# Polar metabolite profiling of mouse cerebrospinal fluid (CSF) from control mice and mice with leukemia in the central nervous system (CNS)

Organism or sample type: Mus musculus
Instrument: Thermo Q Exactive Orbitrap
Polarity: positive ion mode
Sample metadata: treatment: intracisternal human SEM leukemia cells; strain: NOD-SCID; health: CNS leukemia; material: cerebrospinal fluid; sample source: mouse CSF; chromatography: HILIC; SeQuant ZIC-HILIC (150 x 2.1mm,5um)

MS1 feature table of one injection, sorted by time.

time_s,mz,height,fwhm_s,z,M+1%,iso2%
702,410.091,2.3e5,29,-,-,-
702,506.113,1.7e5,18,-,-,-
704,274.066,3.0e5,11,-,-,-
704,250.055,2.1e5,13,-,-,-
704,432.075,1.5e5,6,-,-,-
704,417.064,1.3e5,10,-,-,-
705,214.034,2.6e5,38,-,-,-
705,353.081,2.6e5,24,-,-,-
705,348.075,2.2e5,16,-,-,-
705,312.128,1.6e5,26,-,-,-
705,290.268,1.3e5,16,-,-,-
707,247.055,4.5e5,10,-,-,-
707,446.092,2.8e5,19,-,-,-
707,320.108,2.2e5,10,-,-,-
707,361.075,2.0e5,30,-,-,-
707,339.102,1.8e5,8,-,-,-
707,449.104,1.8e5,22,-,-,-
707,314.050,1.7e5,13,-,-,-
707,227.066,1.7e5,19,-,-,-
708,216.050,1.7e6,13,-,-,-
708,282.081,1.0e6,14,-,-,-
708,271.055,8.8e5,10,-,-,-
708,384.113,8.1e5,13,-,-,-
708,320.060,6.7e5,14,-,-,-
708,190.034,5.9e5,19,-,-,-
708,365.118,5.3e5,11,-,-,-
708,383.092,5.2e5,35,-,-,-
708,287.037,5.0e5,10,-,-,-
708,229.034,4.1e5,13,-,-,-
708,260.040,4.0e5,11,-,-,-
708,434.092,3.7e5,70,-,-,-
708,172.024,3.1e5,14,-,-,-
708,405.065,2.5e5,14,-,-,-
708,437.091,2.2e5,72,-,-,-
708,268.065,2.1e5,21,-,-,-
708,243.060,1.9e5,8,-,-,-
708,472.129,1.9e5,22,-,-,-
708,255.060,1.9e5,19,-,-,-
708,312.071,1.9e5,27,-,-,-
708,467.114,1.8e5,55,-,-,-
